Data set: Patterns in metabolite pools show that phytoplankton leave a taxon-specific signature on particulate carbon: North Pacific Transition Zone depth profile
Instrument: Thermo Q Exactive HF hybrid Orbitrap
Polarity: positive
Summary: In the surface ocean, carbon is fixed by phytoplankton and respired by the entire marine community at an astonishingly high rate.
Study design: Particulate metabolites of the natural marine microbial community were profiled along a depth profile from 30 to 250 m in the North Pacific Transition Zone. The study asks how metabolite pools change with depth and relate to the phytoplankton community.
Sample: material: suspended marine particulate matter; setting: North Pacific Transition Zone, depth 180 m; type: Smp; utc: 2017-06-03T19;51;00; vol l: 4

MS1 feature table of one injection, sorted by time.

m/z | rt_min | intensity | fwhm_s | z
397.912 | 8.08 | 7.2e4 | 55 | -
186.113 | 8.08 | 5.1e4 | 22 | -
156.102 | 8.08 | 4.6e4 | 33 | -
520.158 | 8.08 | 4.5e4 | 11 | -
218.129 | 8.08 | 3.8e4 | 19 | -
288.290 | 8.08 | 3.7e4 | 18 | -
188.038 | 8.10 | 7.9e4 | 11 | -
227.139 | 8.10 | 7.0e4 | 89 | -
147.113 | 8.11 | 8.1e4 | 88 | -
128.107 | 8.11 | 4.2e4 | 18 | -
869.339 | 8.11 | 4.2e4 | 17 | -
212.323 | 8.11 | 2.7e4 | 8 | -
91.030 | 8.13 | 4.5e4 | 110 | -
112.062 | 8.13 | 3.1e4 | 14 | -
158.093 | 8.13 | 2.8e4 | 8 | -
593.199 | 8.14 | 5.1e4 | 18 | -
192.138 | 8.14 | 4.1e4 | 13 | -
204.113 | 8.14 | 3.7e4 | 6 | -
624.699 | 8.16 | 5.9e4 | 9 | -
336.326 | 8.16 | 4.0e4 | 15 | -
524.216 | 8.16 | 3.8e4 | 13 | -
153.139 | 8.16 | 3.5e4 | 18 | -
442.157 | 8.17 | 5.8e4 | 47 | -
141.102 | 8.17 | 5.7e4 | 133 | -
266.075 | 8.17 | 5.2e4 | 12 | -
196.144 | 8.17 | 4.1e4 | 23 | -
313.996 | 8.17 | 3.9e4 | 15 | -
519.156 | 8.17 | 3.5e4 | 9 | -
251.985 | 8.17 | 3.5e4 | 14 | -
347.145 | 8.19 | 1.1e5 | 14 | -
164.082 | 8.19 | 7.1e4 | 126 | -
166.109 | 8.19 | 4.1e4 | 19 | -
167.118 | 8.19 | 4.0e4 | 37 | -
191.129 | 8.19 | 3.7e4 | 23 | -
211.144 | 8.19 | 3.6e4 | 11 | -
261.160 | 8.19 | 3.4e4 | 19 | -
249.185 | 8.19 | 3.4e4 | 16 | -
177.055 | 8.19 | 3.4e4 | 23 | -
297.160 | 8.19 | 2.7e4 | 11 | -
174.113 | 8.20 | 1.4e5 | 28 | -
196.097 | 8.20 | 6.1e4 | 19 | -
113.084 | 8.20 | 5.3e4 | 18 | -
126.111 | 8.20 | 3.3e4 | 5 | -
199.108 | 8.20 | 3.3e4 | 9 | -
455.181 | 8.22 | 1.3e5 | 12 | -
477.163 | 8.22 | 9.4e4 | 12 | -
189.087 | 8.22 | 4.1e4 | 10 | -
96.045 | 8.23 | 8.1e4 | 176 | -
147.977 | 8.23 | 6.2e4 | 65 | -
385.197 | 8.23 | 5.7e4 | 64 | -
396.169 | 8.23 | 3.5e4 | 6 | -
453.149 | 8.25 | 6.6e4 | 33 | -
361.603 | 8.25 | 4.8e4 | 17 | -
275.104 | 8.25 | 4.5e4 | 30 | -
256.264 | 8.25 | 3.3e4 | 6 | -
171.084 | 8.25 | 3.0e4 | 5 | -
63.058 | 8.26 | 6.1e4 | 77 | -
380.174 | 8.26 | 5.3e4 | 39 | -
130.050 | 8.26 | 4.5e4 | 14 | -
152.118 | 8.26 | 4.4e4 | 43 | -
163.087 | 8.26 | 4.3e4 | 33 | -
207.018 | 8.26 | 3.7e4 | 14 | -
210.076 | 8.26 | 3.6e4 | 14 | -
332.186 | 8.26 | 3.3e4 | 11 | -
161.092 | 8.26 | 3.1e4 | 18 | -
166.053 | 8.26 | 2.7e4 | 10 | -
467.147 | 8.28 | 1.4e5 | 107 | -
275.143 | 8.28 | 7.8e4 | 39 | -
446.665 | 8.28 | 5.3e4 | 13 | -
126.055 | 8.28 | 4.6e4 | 121 | -
686.691 | 8.28 | 4.5e4 | 24 | -
172.110 | 8.28 | 4.1e4 | 35 | -
138.091 | 8.28 | 3.9e4 | 25 | -
105.045 | 8.28 | 3.4e4 | 8 | -
174.103 | 8.28 | 2.8e4 | 9 | -
166.975 | 8.29 | 7.7e4 | 43 | -
561.700 | 8.29 | 7.6e4 | 26 | -
162.103 | 8.29 | 7.0e4 | 124 | -
558.694 | 8.29 | 5.1e4 | 23 | -
593.699 | 8.29 | 4.2e4 | 5 | -
73.077 | 8.29 | 4.0e4 | 20 | -
151.050 | 8.29 | 3.9e4 | 9 | -
136.062 | 8.29 | 3.5e4 | 13 | -
529.147 | 8.29 | 3.4e4 | 8 | -
185.092 | 8.31 | 1.6e5 | 17 | -
160.133 | 8.31 | 7.7e4 | 16 | -
219.124 | 8.31 | 3.9e4 | 12 | -
179.118 | 8.31 | 3.7e4 | 14 | -
498.648 | 8.31 | 3.4e4 | 12 | -
107.086 | 8.31 | 3.2e4 | 5 | -
659.253 | 8.34 | 5.1e4 | 53 | -
232.138 | 8.34 | 3.3e4 | 34 | -
112.062 | 8.34 | 2.9e4 | 5 | -
256.059 | 8.35 | 1.3e5 | 44 | -
198.113 | 8.35 | 1.2e5 | 16 | -
181.127 | 8.35 | 9.1e4 | 24 | -
498.147 | 8.35 | 8.8e4 | 32 | -
281.149 | 8.35 | 2.9e4 | 5 | -
316.285 | 8.35 | 2.8e4 | 12 | -
176.092 | 8.37 | 1.3e5 | 14 | -
603.691 | 8.37 | 5.7e4 | 6 | -
210.113 | 8.37 | 5.6e4 | 73 | -
196.108 | 8.37 | 3.9e4 | 5 | -
212.323 | 8.37 | 3.0e4 | 5 | -
615.262 | 8.37 | 2.9e4 | 7 | -
209.084 | 8.37 | 2.9e4 | 5 | -
162.043 | 8.37 | 2.8e4 | 5 | -
190.012 | 8.38 | 6.5e4 | 12 | -
596.215 | 8.41 | 1.4e5 | 12 | 1
153.054 | 8.41 | 1.4e5 | 12 | -
153.041 | 8.41 | 6.1e4 | 14 | -
115.095 | 8.41 | 4.5e4 | 25 | -
226.108 | 8.41 | 4.4e4 | 69 | -
562.201 | 8.41 | 4.3e4 | 15 | -
626.233 | 8.41 | 3.6e4 | 7 | -
215.065 | 8.41 | 3.0e4 | 6 | -
695.324 | 8.41 | 2.9e4 | 5 | -
288.290 | 8.41 | 2.8e4 | 5 | -
245.150 | 8.41 | 2.8e4 | 7 | -
385.127 | 8.43 | 1.5e5 | 11 | -
257.151 | 8.43 | 1.4e5 | 118 | -
135.030 | 8.43 | 7.5e4 | 14 | -
592.700 | 8.43 | 6.8e4 | 15 | -
150.066 | 8.43 | 5.1e4 | 124 | -
487.655 | 8.43 | 4.2e4 | 12 | -
487.156 | 8.43 | 3.8e4 | 17 | -
130.061 | 8.43 | 2.8e4 | 5 | -
127.050 | 8.44 | 1.1e5 | 63 | -
363.144 | 8.44 | 1.0e5 | 12 | -
95.086 | 8.44 | 3.9e4 | 78 | -
236.080 | 8.44 | 2.6e4 | 8 | -
350.612 | 8.46 | 7.7e4 | 19 | -
423.121 | 8.46 | 4.1e4 | 5 | -
168.065 | 8.46 | 3.0e4 | 7 | -
149.100 | 8.47 | 6.5e4 | 19 | -
328.203 | 8.47 | 5.3e4 | 31 | -
192.113 | 8.47 | 4.5e4 | 96 | -
464.141 | 8.47 | 3.4e4 | 14 | -
158.092 | 8.47 | 3.4e4 | 7 | -
169.109 | 8.47 | 3.1e4 | 7 | -
327.200 | 8.49 | 1.1e5 | 39 | -
200.128 | 8.49 | 6.5e4 | 33 | -
190.050 | 8.49 | 6.0e4 | 43 | -
126.111 | 8.49 | 3.4e4 | 28 | -
426.182 | 8.49 | 2.6e4 | 6 | -
198.079 | 8.50 | 7.0e4 | 10 | -
131.163 | 8.50 | 4.3e4 | 60 | -
223.116 | 8.50 | 4.1e4 | 20 | -
238.915 | 8.50 | 3.9e4 | 24 | -
313.996 | 8.50 | 3.9e4 | 14 | -
155.118 | 8.50 | 3.7e4 | 16 | -
204.113 | 8.50 | 3.3e4 | 22 | -
105.074 | 8.52 | 1.0e5 | 81 | -
602.662 | 8.52 | 9.6e4 | 7 | -
497.118 | 8.52 | 7.3e4 | 5 | -
166.050 | 8.52 | 7.2e4 | 33 | -
601.663 | 8.52 | 7.0e4 | 5 | -
122.097 | 8.52 | 4.3e4 | 41 | -
439.211 | 8.52 | 4.1e4 | 44 | -
243.134 | 8.52 | 4.0e4 | 28 | -
170.100 | 8.52 | 3.7e4 | 60 | -
219.124 | 8.52 | 3.4e4 | 34 | -
110.080 | 8.52 | 3.4e4 | 28 | -
161.096 | 8.52 | 3.3e4 | 14 | -
302.139 | 8.52 | 3.2e4 | 13 | -
496.120 | 8.53 | 6.4e4 | 5 | -
760.159 | 8.53 | 6.4e4 | 5 | -
758.161 | 8.53 | 5.3e4 | 5 | -
214.119 | 8.53 | 4.9e4 | 58 | -
227.528 | 8.53 | 4.9e4 | 63 | -
357.098 | 8.53 | 3.8e4 | 7 | -
138.091 | 8.53 | 3.8e4 | 49 | -
128.107 | 8.53 | 3.7e4 | 56 | -
218.103 | 8.53 | 3.7e4 | 15 | -
234.134 | 8.53 | 3.3e4 | 4 | -
281.150 | 8.53 | 3.1e4 | 7 | -
171.084 | 8.53 | 2.6e4 | 12 | -
547.073 | 8.55 | 1.3e5 | 9 | 1
588.142 | 8.55 | 4.7e4 | 7 | -
184.133 | 8.55 | 4.0e4 | 16 | -
313.044 | 8.55 | 3.3e4 | 11 | -
144.077 | 8.55 | 3.1e4 | 48 | -
335.985 | 8.56 | 1.3e5 | 9 | -
126.895 | 8.56 | 5.9e4 | 10 | -
212.258 | 8.56 | 3.9e4 | 11 | -
210.076 | 8.56 | 3.9e4 | 22 | -
177.055 | 8.56 | 3.5e4 | 27 | -
151.050 | 8.56 | 3.0e4 | 13 | -
167.107 | 8.56 | 3.0e4 | 5 | -
337.983 | 8.58 | 8.8e4 | 12 | -
124.897 | 8.58 | 6.0e4 | 14 | -
96.081 | 8.58 | 4.8e4 | 20 | -
93.045 | 8.58 | 3.3e4 | 15 | -
340.165 | 8.58 | 3.0e4 | 6 | -
159.076 | 8.58 | 2.9e4 | 5 | -
195.088 | 8.59 | 8.0e4 | 94 | -
148.039 | 8.59 | 5.0e4 | 33 | -
586.144 | 8.59 | 4.5e4 | 9 | -
211.144 | 8.59 | 3.6e4 | 36 | -
136.062 | 8.59 | 3.2e4 | 42 | -
100.059 | 8.59 | 3.1e4 | 62 | -
239.128 | 8.59 | 2.8e4 | 8 | -
152.047 | 8.61 | 6.8e4 | 80 | -
312.910 | 8.61 | 4.5e4 | 11 | -
288.144 | 8.61 | 3.7e4 | 7 | -
158.093 | 8.61 | 3.2e4 | 5 | -
156.138 | 8.61 | 3.0e4 | 6 | -
166.061 | 8.61 | 3.0e4 | 11 | -
236.910 | 8.61 | 2.9e4 | 6 | -
244.118 | 8.62 | 6.1e4 | 19 | -
354.051 | 8.62 | 5.0e4 | 18 | -
259.255 | 8.62 | 4.7e4 | 46 | -
107.050 | 8.62 | 4.0e4 | 69 | -
208.108 | 8.62 | 3.5e4 | 15 | -
164.093 | 8.62 | 3.4e4 | 35 | -
130.061 | 8.62 | 3.2e4 | 10 | -
179.118 | 8.62 | 3.0e4 | 31 | -
140.038 | 8.64 | 1.5e5 | 23 | -
147.047 | 8.64 | 1.1e5 | 14 | -
189.113 | 8.64 | 7.1e4 | 43 | -
206.139 | 8.64 | 5.2e4 | 25 | -
313.143 | 8.64 | 5.0e4 | 130 | -
142.123 | 8.64 | 4.2e4 | 62 | -
144.113 | 8.64 | 4.1e4 | 43 | -
168.102 | 8.64 | 4.0e4 | 16 | -
223.096 | 8.64 | 3.5e4 | 11 | -
261.160 | 8.64 | 3.2e4 | 28 | -
188.092 | 8.64 | 3.0e4 | 18 | -
140.071 | 8.64 | 3.0e4 | 18 | -
165.058 | 8.66 | 1.1e5 | 15 | -
125.130 | 8.66 | 1.0e5 | 18 | -
249.185 | 8.66 | 4.0e4 | 52 | -
176.128 | 8.66 | 2.8e4 | 9 | -
226.180 | 8.66 | 2.7e4 | 11 | -
194.093 | 8.66 | 2.7e4 | 5 | -
171.077 | 8.72 | 4.6e4 | 23 | -
112.062 | 8.72 | 3.7e4 | 11 | -
142.061 | 8.72 | 3.4e4 | 18 | -
225.123 | 8.72 | 2.5e4 | 20 | -
135.067 | 8.73 | 6.5e4 | 18 | -
191.128 | 8.73 | 3.7e4 | 37 | -
176.111 | 8.73 | 3.6e4 | 6 | -
127.098 | 8.73 | 2.9e4 | 15 | -
153.139 | 8.73 | 2.8e4 | 15 | -
169.061 | 8.73 | 2.8e4 | 14 | -
130.050 | 8.75 | 1.1e5 | 18 | -
339.345 | 8.75 | 1.0e5 | 149 | -
98.097 | 8.75 | 3.0e4 | 16 | -
122.547 | 8.75 | 2.9e4 | 8 | -
102.055 | 8.75 | 2.8e4 | 11 | -
252.144 | 8.76 | 4.3e4 | 39 | -
182.129 | 8.76 | 3.9e4 | 51 | -
284.295 | 8.76 | 3.5e4 | 84 | -
177.077 | 8.76 | 3.3e4 | 43 | -
615.261 | 8.76 | 2.9e4 | 37 | -
283.165 | 8.76 | 2.6e4 | 21 | -
107.086 | 8.76 | 2.6e4 | 8 | -
288.290 | 8.79 | 4.1e4 | 47 | -
97.065 | 8.79 | 3.0e4 | 42 | -
281.150 | 8.79 | 2.9e4 | 20 | -
156.102 | 8.81 | 9.0e4 | 17 | -
256.263 | 8.81 | 4.2e4 | 80 | -
228.134 | 8.82 | 1.2e5 | 16 | -
159.076 | 8.84 | 2.9e4 | 13 | -
168.065 | 8.84 | 2.4e4 | 7 | -
95.050 | 8.85 | 2.7e4 | 5 | -
241.004 | 8.85 | 2.6e4 | 12 | -
427.023 | 8.87 | 6.9e4 | 29 | -
274.274 | 8.87 | 2.4e4 | 20 | -
154.134 | 8.88 | 1.0e5 | 16 | -
222.149 | 8.90 | 3.8e4 | 59 | -
105.045 | 8.90 | 3.1e4 | 43 | -
133.076 | 8.91 | 2.7e4 | 5 | -
174.103 | 8.91 | 2.6e4 | 5 | -
240.123 | 8.91 | 2.4e4 | 15 | -
601.748 | 8.93 | 1.1e5 | 23 | -
510.789 | 8.93 | 1.0e5 | 17 | -
504.795 | 8.93 | 9.2e4 | 23 | -
120.066 | 8.93 | 5.3e4 | 122 | -
156.138 | 8.93 | 3.1e4 | 25 | -
702.696 | 8.93 | 2.7e4 | 7 | -
251.985 | 8.93 | 2.6e4 | 17 | -
106.053 | 8.93 | 2.4e4 | 13 | -
308.892 | 8.94 | 1.0e5 | 20 | -
314.886 | 8.94 | 9.4e4 | 21 | -
199.181 | 8.94 | 4.3e4 | 81 | -
167.118 | 8.94 | 3.4e4 | 76 | -
122.547 | 8.94 | 3.3e4 | 10 | -
211.097 | 8.94 | 3.0e4 | 20 | -
316.285 | 8.94 | 2.9e4 | 8 | -
254.139 | 8.94 | 2.5e4 | 7 | -
98.080 | 8.94 | 2.5e4 | 7 | -
156.079 | 8.96 | 1.3e5 | 5 | -
609.740 | 8.96 | 9.8e4 | 20 | -
91.095 | 8.96 | 4.1e4 | 43 | -
153.139 | 8.96 | 3.3e4 | 22 | -
150.091 | 8.96 | 3.1e4 | 37 | -
218.129 | 8.96 | 2.8e4 | 12 | -
408.175 | 8.96 | 2.7e4 | 12 | -
411.839 | 8.96 | 2.7e4 | 8 | -
153.091 | 8.96 | 2.5e4 | 32 | -
218.103 | 8.96 | 2.5e4 | 16 | -
799.649 | 8.96 | 2.4e4 | 7 | -
425.025 | 8.97 | 1.3e5 | 35 | -
172.181 | 8.97 | 1.2e5 | 112 | -
185.092 | 8.97 | 8.0e4 | 22 | -
241.960 | 8.97 | 7.6e4 | 27 | -
801.647 | 8.97 | 3.7e4 | 15 | -
239.128 | 8.97 | 3.4e4 | 33 | -
803.645 | 8.97 | 3.0e4 | 11 | -
89.080 | 8.97 | 2.6e4 | 8 | -
178.107 | 8.99 | 1.1e5 | 38 | -
110.084 | 8.99 | 9.9e4 | 16 | -
137.071 | 8.99 | 8.1e4 | 32 | -
224.095 | 8.99 | 4.5e4 | 25 | -
409.841 | 8.99 | 3.5e4 | 17 | -
193.144 | 8.99 | 3.2e4 | 15 | -
302.138 | 8.99 | 2.8e4 | 14 | -
270.148 | 9.00 | 3.4e4 | 31 | -
208.108 | 9.00 | 3.1e4 | 19 | -
126.086 | 9.00 | 2.8e4 | 11 | -
156.077 | 9.02 | 1.3e5 | 45 | -
423.027 | 9.02 | 6.3e4 | 35 | -
243.958 | 9.02 | 6.2e4 | 36 | -
332.186 | 9.02 | 3.1e4 | 16 | -
206.129 | 9.02 | 2.7e4 | 35 | -
190.144 | 9.04 | 3.7e4 | 15 | -
166.109 | 9.04 | 3.5e4 | 70 | -
180.159 | 9.04 | 3.2e4 | 17 | -
145.105 | 9.04 | 3.0e4 | 11 | -
106.066 | 9.04 | 3.0e4 | 10 | -
220.133 | 9.04 | 2.9e4 | 35 | -
184.097 | 9.04 | 2.7e4 | 14 | -
299.884 | 9.05 | 3.7e4 | 26 | -
203.102 | 9.05 | 2.5e4 | 12 | -
154.044 | 9.05 | 2.4e4 | 8 | -
141.031 | 9.07 | 8.4e4 | 11 | -
160.133 | 9.10 | 4.1e4 | 22 | -
196.097 | 9.10 | 3.6e4 | 15 | -
110.080 | 9.10 | 3.2e4 | 27 | -
170.118 | 9.11 | 1.4e5 | 20 | -
120.096 | 9.11 | 6.1e4 | 7 | -
184.133 | 9.14 | 5.3e4 | 29 | -
130.106 | 9.14 | 3.0e4 | 30 | -
223.096 | 9.14 | 2.8e4 | 10 | -
76.103 | 9.16 | 1.2e5 | 15 | -
336.326 | 9.16 | 3.3e4 | 5 | -
331.202 | 9.16 | 2.6e4 | 33 | -
133.076 | 9.16 | 2.6e4 | 9 | -
719.879 | 9.17 | 4.3e4 | 39 | -
192.123 | 9.19 | 5.6e4 | 33 | -
223.116 | 9.19 | 4.0e4 | 51 | -
610.699 | 9.19 | 3.6e4 | 38 | -
289.084 | 9.19 | 3.4e4 | 5 | -
256.300 | 9.19 | 2.4e4 | 10 | -
366.051 | 9.20 | 6.9e4 | 14 | -
284.099 | 9.20 | 5.7e4 | 11 | -
288.144 | 9.20 | 3.2e4 | 15 | -
270.279 | 9.20 | 3.1e4 | 9 | -
124.112 | 9.22 | 5.8e4 | 33 | -
120.096 | 9.22 | 4.4e4 | 5 | -
75.097 | 9.22 | 3.4e4 | 12 | -
372.089 | 9.22 | 3.2e4 | 12 | -
327.158 | 9.23 | 1.5e5 | 13 | -
333.196 | 9.23 | 6.2e4 | 11 | -
356.280 | 9.23 | 5.1e4 | 106 | -
717.881 | 9.23 | 4.7e4 | 9 | -
373.094 | 9.25 | 1.6e5 | 24 | -
328.202 | 9.25 | 3.6e4 | 26 | -
329.058 | 9.25 | 3.2e4 | 8 | -
105.034 | 9.25 | 2.7e4 | 12 | -
150.091 | 9.26 | 4.2e4 | 5 | -
434.148 | 9.26 | 3.6e4 | 7 | -
122.097 | 9.26 | 3.4e4 | 41 | -
154.086 | 9.26 | 3.3e4 | 74 | -
234.134 | 9.26 | 3.3e4 | 16 | -
243.134 | 9.26 | 3.2e4 | 26 | -
329.280 | 9.28 | 3.9e4 | 29 | -
107.086 | 9.28 | 3.1e4 | 5 | -
158.027 | 9.28 | 2.6e4 | 7 | -
279.159 | 9.29 | 6.0e4 | 30 | -
112.059 | 9.29 | 2.5e4 | 6 | -
312.910 | 9.31 | 5.8e4 | 18 | -
232.137 | 9.31 | 5.1e4 | 36 | -
92.071 | 9.31 | 5.0e4 | 31 | -
164.093 | 9.31 | 3.4e4 | 10 | -
171.076 | 9.31 | 3.3e4 | 16 | -
189.087 | 9.32 | 9.9e4 | 10 | -
322.847 | 9.32 | 7.7e4 | 10 | -
145.105 | 9.32 | 3.5e4 | 22 | -
429.981 | 9.32 | 3.4e4 | 13 | -
102.055 | 9.32 | 3.3e4 | 30 | -
539.227 | 9.32 | 2.6e4 | 8 | -
131.082 | 9.34 | 1.5e5 | 21 | -
73.077 | 9.34 | 1.4e5 | 5 | -
115.087 | 9.34 | 1.3e5 | 4 | -
168.113 | 9.34 | 1.2e5 | 17 | -
105.954 | 9.34 | 1.1e5 | 18 | -
170.093 | 9.34 | 1.1e5 | 16 | -
114.067 | 9.34 | 1.1e5 | 5 | -
